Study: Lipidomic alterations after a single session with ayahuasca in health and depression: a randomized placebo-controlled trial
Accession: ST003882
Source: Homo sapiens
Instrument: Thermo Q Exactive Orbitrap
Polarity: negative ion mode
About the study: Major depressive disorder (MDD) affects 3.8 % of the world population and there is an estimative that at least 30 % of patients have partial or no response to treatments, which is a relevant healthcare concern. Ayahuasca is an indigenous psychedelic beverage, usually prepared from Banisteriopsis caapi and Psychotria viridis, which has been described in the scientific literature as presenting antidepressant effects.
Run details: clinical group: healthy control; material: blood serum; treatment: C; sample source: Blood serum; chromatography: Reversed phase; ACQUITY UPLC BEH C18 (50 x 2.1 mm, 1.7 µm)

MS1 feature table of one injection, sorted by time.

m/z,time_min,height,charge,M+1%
208.9243,0.09,2.6e5,-,-
552.7671,0.09,9.3e4,-,-
275.1500,0.10,8.1e4,-,-
426.0537,0.12,8.8e4,-,-
241.0720,0.12,8.3e4,-,-
283.9708,0.12,7.8e4,-,-
401.2180,0.13,8.1e4,-,-
486.1363,0.14,8.3e4,-,-
339.3267,0.17,1.0e5,-,-
243.0873,0.18,9.6e4,-,-
456.9079,0.18,9.3e4,-,-
233.1028,0.18,8.4e4,-,-
591.1423,0.18,7.5e4,-,-
116.0798,0.18,6.9e4,-,-
163.0247,0.19,1.7e5,-,-
504.8571,0.19,1.5e5,-,-
465.4307,0.19,1.2e5,-,-
471.1179,0.19,1.0e5,-,-
402.9953,0.19,9.1e4,-,-
108.9964,0.19,8.9e4,-,-
341.1959,0.19,8.2e4,-,-
325.3112,0.19,8.2e4,-,-
299.1861,0.19,7.3e4,-,-
340.9305,0.20,2.5e5,-,-
208.9450,0.20,2.3e5,-,-
216.9093,0.20,2.0e5,-,-
208.9265,0.20,1.9e5,-,-
114.9363,0.20,1.7e5,-,-
418.9077,0.20,1.6e5,-,-
174.9374,0.20,1.3e5,-,-
210.9212,0.20,9.4e4,-,-
532.8891,0.20,8.5e4,-,-
268.9463,0.20,8.1e4,-,-
115.0037,0.20,7.4e4,-,-
191.0197,0.21,2.2e5,-,-
154.9187,0.21,7.3e4,-,-
125.9001,0.22,2.4e5,-,-
221.8005,0.22,1.4e5,-,-
297.2798,0.22,1.1e5,-,-
428.8762,0.22,9.8e4,-,-
312.7312,0.22,9.2e4,-,-
139.0230,0.22,8.9e4,-,-
138.9706,0.22,7.3e4,-,-
214.8326,0.24,1.7e5,-,-
350.8988,0.24,1.6e5,-,-
412.8402,0.24,1.4e5,-,-
127.8973,0.24,1.3e5,-,-
147.9465,0.24,9.9e4,-,-
117.0194,0.25,1.1e5,-,-
311.2955,0.25,8.5e4,-,-
345.1918,0.25,7.8e4,-,-
213.0769,0.26,9.7e4,-,-
255.1237,0.26,8.4e4,-,-
303.1450,0.26,8.1e4,-,-
116.9345,0.26,7.3e4,-,-
286.9286,0.27,1.5e5,-,-
313.1296,0.27,9.0e4,-,-
454.9810,0.27,8.9e4,-,-
390.2944,0.27,8.6e4,-,-
125.8999,0.29,2.0e5,-,-
286.9250,0.29,1.7e5,-,-
175.0976,0.29,9.2e4,-,-
455.9109,0.29,7.6e4,-,-
141.0557,0.30,7.0e4,-,-
360.9483,0.31,1.3e5,-,-
117.0557,0.31,8.7e4,-,-
250.9353,0.31,8.5e4,-,-
353.8566,0.31,8.2e4,-,-
414.8217,0.31,7.5e4,-,-
415.2338,0.31,7.4e4,-,-
298.9660,0.31,7.4e4,-,-
155.1077,0.31,7.2e4,-,-
523.8400,0.32,1.2e5,-,-
413.8236,0.32,8.5e4,-,-
446.8604,0.33,2.1e5,-,-
504.8307,0.33,1.1e5,-,-
600.8184,0.33,1.1e5,-,-
334.8636,0.33,9.3e4,-,-
272.8953,0.33,8.7e4,-,-
347.8781,0.35,4.4e5,-,-
212.8348,0.35,1.5e5,-,-
294.9425,0.35,1.2e5,-,-
241.0718,0.35,8.4e4,-,-
410.8172,0.35,7.8e4,-,-
550.7689,0.36,3.5e5,-,-
550.8596,0.36,1.1e5,-,-
470.8280,0.36,1.1e5,-,-
427.8523,0.36,7.2e4,-,-
241.1809,0.37,8.2e4,-,-
580.8102,0.37,6.9e4,-,-
413.8733,0.38,2.3e5,-,-
568.8280,0.38,1.3e5,-,-
573.8049,0.38,8.6e4,-,-
433.8322,0.38,8.6e4,-,-
131.0615,0.38,6.9e4,-,-
502.8335,0.39,2.0e5,-,-
337.8932,0.39,1.7e5,-,-
350.8725,0.39,1.1e5,-,-
229.1444,0.39,9.7e4,-,-
175.9539,0.39,9.3e4,-,-
310.9565,0.39,8.6e4,-,-
142.0121,0.39,8.6e4,-,-
415.8706,0.41,9.3e4,-,-
710.7492,0.41,7.6e4,-,-
127.0764,0.41,7.1e4,-,-
521.8433,0.42,1.8e5,-,-
312.9066,0.42,9.6e4,-,-
316.8859,0.42,9.4e4,-,-
197.0818,0.42,7.5e4,-,-
358.9516,0.43,2.4e5,-,-
125.9001,0.43,2.4e5,-,-
376.9440,0.43,1.9e5,-,-
233.9783,0.43,1.9e5,-,-
394.8632,0.43,1.3e5,-,-
407.9360,0.43,7.9e4,-,-
237.9577,0.43,7.3e4,-,-
426.8527,0.44,3.2e5,-,-
408.9330,0.44,1.7e5,-,-
315.9352,0.44,1.4e5,-,-
598.8209,0.44,1.3e5,-,-
690.7103,0.44,8.9e4,-,-
331.1762,0.44,7.3e4,-,-
402.9953,0.44,7.1e4,-,-
490.8513,0.46,2.7e5,1,27
349.8751,0.46,1.7e5,-,-
436.8582,0.46,1.0e5,-,-
689.7125,0.46,9.7e4,-,-
574.8029,0.46,9.2e4,-,-
150.9888,0.46,9.1e4,-,-
353.9490,0.46,7.2e4,-,-
628.7465,0.47,3.5e5,1,52
406.9362,0.47,2.8e5,-,-
237.9502,0.47,2.4e5,-,-
512.8384,0.47,1.8e5,-,-
766.6900,0.47,1.1e5,-,-
117.0193,0.47,8.5e4,-,-
551.7685,0.48,2.1e5,-,-
453.8720,0.48,9.0e4,-,-
377.0035,0.48,7.9e4,-,-
472.8419,0.48,7.6e4,-,-
510.8096,0.49,2.3e5,1,40
547.8629,0.49,2.2e5,-,-
375.8940,0.49,2.2e5,-,-
610.7898,0.49,1.7e5,1,39
552.7663,0.49,1.3e5,-,-
296.9199,0.49,8.9e4,-,-
236.9531,0.50,3.3e5,-,-
632.7713,0.50,8.1e4,-,-
267.2332,0.50,7.4e4,-,-
484.9135,0.50,7.2e4,-,-
572.8052,0.52,2.1e5,-,-
282.2521,0.52,1.0e5,-,-
376.8914,0.52,9.8e4,-,-
529.8518,0.52,9.3e4,-,-
189.0768,0.52,7.0e4,-,-
451.8751,0.53,2.0e5,-,-
494.8280,0.53,1.6e5,1,34
435.8610,0.53,1.4e5,-,-
630.7439,0.53,1.4e5,-,-
452.8727,0.53,1.2e5,-,-
172.9654,0.53,1.1e5,-,-
625.8398,0.54,7.8e4,-,-
141.0112,0.54,7.5e4,-,-
280.2363,0.54,7.4e4,-,-
188.8975,0.55,2.1e5,-,-
190.8945,0.56,1.6e5,-,-
230.9347,0.56,1.2e5,-,-
382.0292,0.56,1.2e5,-,-
378.9405,0.56,9.6e4,-,-
472.8822,0.56,9.0e4,-,-
215.1651,0.56,7.9e4,-,-
458.0099,0.58,1.6e5,-,-
534.8204,0.58,9.8e4,-,-
513.8382,0.58,7.9e4,-,-
385.9704,0.59,1.8e5,-,-
433.9553,0.59,1.4e5,-,-
356.9766,0.59,1.3e5,-,-
489.2478,0.59,1.1e5,-,-
225.7959,0.59,1.1e5,-,-
562.9970,0.59,7.6e4,-,-
175.9542,0.59,7.3e4,-,-
307.9931,0.61,3.5e5,1,18
546.2590,0.63,1.7e5,-,-
357.1919,0.64,7.7e4,-,-
470.2610,0.65,7.6e4,-,-
278.0006,0.66,4.3e5,-,-
316.9254,0.66,1.4e5,-,-
452.0723,0.66,1.2e5,-,-
543.2844,0.66,8.1e4,-,-
130.9922,0.68,2.5e5,-,-
224.0618,0.68,1.7e5,-,-
474.8538,0.68,1.6e5,-,-
617.7364,0.68,1.1e5,2,67
302.0103,0.68,1.0e5,-,-
209.9690,0.69,3.8e5,-,-
238.0774,0.69,1.9e5,-,-
540.3212,0.69,9.2e4,-,-
256.9578,0.69,8.9e4,-,-
414.8868,0.70,2.5e5,-,-
141.0110,0.70,1.7e5,-,-
336.9095,0.70,1.5e5,-,-
537.3467,0.70,1.4e5,-,-
148.9701,0.70,1.1e5,-,-
332.8839,0.70,1.1e5,-,-
314.8734,0.70,8.0e4,-,-
396.8763,0.70,7.1e4,-,-
396.9307,0.71,2.3e5,-,-
654.8080,0.71,1.1e5,-,-
418.9129,0.71,9.6e4,-,-
171.9810,0.72,2.1e5,-,-
125.9001,0.72,1.7e5,-,-
143.9913,0.72,1.2e5,-,-
387.0260,0.72,1.2e5,-,-
276.9430,0.72,1.1e5,-,-
297.0080,0.72,8.7e4,-,-
142.9098,0.74,1.4e5,-,-
350.8498,0.74,1.2e5,-,-
181.0003,0.75,2.4e5,-,-
171.8317,0.75,2.2e5,-,-
140.9864,0.75,1.8e5,-,-
281.9733,0.75,1.6e5,-,-
519.2400,0.75,1.3e5,-,-
192.9467,0.75,1.3e5,-,-
372.8861,0.75,1.1e5,-,-
330.8614,0.75,1.0e5,-,-
111.0200,0.75,9.0e4,-,-
199.0109,0.75,8.5e4,-,-
294.1789,0.75,7.6e4,-,-
283.1915,0.75,7.4e4,-,-
203.0020,0.76,4.3e5,-,-
216.9093,0.76,4.2e5,-,-
165.0192,0.76,4.1e5,-,-
282.9710,0.76,4.1e5,-,-
260.8733,0.76,3.5e5,-,-
169.8339,0.76,3.4e5,-,-
188.9863,0.76,3.4e5,-,-
133.9917,0.76,3.0e5,-,-
165.0053,0.76,2.9e5,-,-
192.9586,0.76,2.9e5,-,-
254.8825,0.76,2.9e5,-,-
425.0531,0.76,2.9e5,-,-
167.8367,0.76,2.7e5,-,-
173.0454,0.76,2.7e5,-,-
318.8318,0.76,2.6e5,-,-
136.8917,0.76,2.6e5,-,-
252.8840,0.76,2.5e5,-,-
115.0037,0.76,2.0e5,-,-
266.8040,0.76,1.9e5,-,-
238.8911,0.76,1.7e5,-,-
194.9275,0.76,1.7e5,-,-
243.0872,0.76,1.6e5,-,-
427.0501,0.76,1.5e5,-,-
332.8592,0.76,1.4e5,-,-
357.0075,0.76,1.3e5,-,-
384.8925,0.76,1.2e5,-,-
408.7349,0.76,1.1e5,-,-
259.0283,0.76,1.1e5,-,-
436.7460,0.76,1.0e5,-,-
194.9556,0.76,1.0e5,-,-
296.9996,0.76,9.7e4,-,-
259.1551,0.76,8.2e4,-,-
297.1705,0.76,8.1e4,-,-
183.0046,0.76,8.0e4,-,-
287.1501,0.76,7.4e4,-,-
188.0353,0.77,3.9e5,-,-
136.8631,0.77,3.7e5,-,-
131.0350,0.77,3.5e5,-,-
236.8563,0.77,3.4e5,-,-
156.9156,0.77,3.3e5,-,-
307.0824,0.77,3.2e5,-,-
292.8181,0.77,3.2e5,-,-
268.8010,0.77,2.9e5,-,-
141.0111,0.77,2.8e5,-,-
245.0488,0.77,2.7e5,-,-
152.8837,0.77,2.7e5,-,-
294.8147,0.77,2.7e5,-,-
132.9543,0.77,2.5e5,-,-
207.0121,0.77,2.4e5,-,-
270.7982,0.77,2.2e5,-,-
220.9413,0.77,2.2e5,-,-
189.0405,0.77,2.0e5,-,-
255.0874,0.77,2.0e5,-,-
150.8866,0.77,2.0e5,-,-
352.7735,0.77,1.8e5,-,-
231.0872,0.77,1.8e5,-,-
202.9969,0.77,1.7e5,-,-
410.7322,0.77,1.6e5,-,-
178.8976,0.77,1.5e5,-,-
153.0193,0.77,1.5e5,-,-
141.0031,0.77,1.4e5,-,-
562.9969,0.77,1.2e5,-,-
434.7492,0.77,1.1e5,-,-
229.1080,0.77,1.1e5,-,-
289.1293,0.77,1.1e5,-,-
273.0982,0.77,1.1e5,-,-
199.0612,0.77,1.1e5,-,-
323.0212,0.77,1.1e5,-,-
503.0303,0.77,1.0e5,-,-
412.7291,0.77,9.7e4,-,-
233.1030,0.77,8.6e4,-,-
329.1520,0.77,8.1e4,-,-
327.2538,0.77,7.7e4,-,-
445.2433,0.77,6.9e4,-,-
287.1137,0.77,6.9e4,-,-
128.0353,0.78,4.5e5,-,-
201.1132,0.78,3.7e5,-,-
245.1029,0.78,2.1e5,-,-
258.9038,0.78,1.7e5,-,-
230.9164,0.78,1.7e5,-,-
413.2001,0.78,1.7e5,-,-
468.6908,0.78,1.4e5,-,-
358.9516,0.78,1.4e5,-,-
217.0716,0.78,1.3e5,-,-
258.9163,0.78,1.3e5,-,-
259.0822,0.78,1.3e5,-,-
243.1600,0.78,1.1e5,-,-
382.8953,0.78,9.8e4,-,-
334.8633,0.78,9.5e4,-,-
470.6874,0.78,9.4e4,-,-
127.0765,0.78,9.4e4,-,-
526.6494,0.78,9.3e4,-,-
274.8968,0.78,9.0e4,-,-
159.0297,0.78,8.4e4,-,-
424.8565,0.80,3.0e5,-,-
269.9009,0.80,2.7e5,-,-
315.1450,0.80,2.6e5,-,-
182.0321,0.80,2.5e5,-,-
171.0663,0.80,2.4e5,-,-
412.8736,0.80,2.4e5,-,-
295.9202,0.80,2.3e5,-,-
426.8526,0.80,2.3e5,-,-
368.8831,0.80,1.8e5,-,-
372.8651,0.80,1.6e5,-,-
448.8459,0.80,1.6e5,-,-
445.2082,0.80,1.3e5,-,-
198.9755,0.80,1.3e5,-,-
301.1293,0.80,1.1e5,-,-
290.8834,0.80,1.1e5,-,-
390.8423,0.80,7.0e4,-,-
330.9558,0.81,2.8e5,-,-
117.0194,0.81,2.0e5,-,-
251.9986,0.81,1.2e5,-,-
181.0506,0.81,1.1e5,-,-
329.9585,0.81,9.6e4,-,-
395.1895,0.81,9.4e4,-,-
141.0111,0.82,4.0e5,-,-
282.9481,0.82,2.7e5,-,-
103.0401,0.82,1.7e5,-,-
140.9128,0.82,1.6e5,-,-
452.1359,0.82,1.3e5,-,-
185.0431,0.82,8.5e4,-,-
329.1605,0.82,7.4e4,-,-
137.0356,0.83,3.1e5,-,-
141.0612,0.83,2.3e5,-,-
267.1237,0.83,2.1e5,-,-
125.9002,0.83,1.6e5,-,-
146.9596,0.83,1.2e5,-,-
190.8946,0.83,7.9e4,-,-
159.1025,0.85,1.6e5,-,-
319.0338,0.85,1.2e5,-,-
149.0607,0.85,1.2e5,-,-
274.9718,0.86,4.2e5,-,-
144.0274,0.86,1.7e5,-,-
218.9633,0.86,1.0e5,-,-
203.0925,0.86,9.5e4,-,-
131.0614,0.86,7.9e4,-,-
301.1656,0.86,7.1e4,-,-
146.0459,0.87,1.4e5,-,-
214.8328,0.87,9.1e4,-,-
282.2520,0.87,8.6e4,-,-
145.0870,0.87,7.3e4,-,-
242.1762,0.88,2.5e5,-,-
474.8537,0.88,2.4e5,-,-
309.1708,0.88,1.7e5,-,-
117.0558,0.88,1.5e5,-,-
447.1342,0.88,1.2e5,-,-
125.0431,0.88,1.1e5,-,-
165.0920,0.88,9.9e4,-,-
163.0764,0.88,8.7e4,-,-
351.1342,0.88,8.3e4,-,-
401.2179,0.88,7.9e4,-,-
269.1313,0.89,4.4e5,1,14
236.1054,0.89,3.4e5,-,-
221.1546,0.89,2.4e5,-,-
378.1531,0.89,1.9e5,-,-
215.1287,0.89,1.9e5,-,-
469.0290,0.89,1.5e5,-,-
315.1812,0.89,1.0e5,-,-
187.1339,0.89,1.0e5,-,-
195.1390,0.89,9.4e4,-,-
263.0126,0.89,9.2e4,-,-
457.1823,0.89,8.5e4,-,-
375.1787,0.91,4.4e5,1,25
414.8870,0.91,4.4e5,1,26
141.0112,0.91,4.3e5,-,-
239.1288,0.91,3.8e5,-,-
174.0019,0.91,2.4e5,-,-
418.9670,0.91,2.3e5,-,-
449.1498,0.91,2.1e5,-,-
478.9337,0.91,2.1e5,1,28
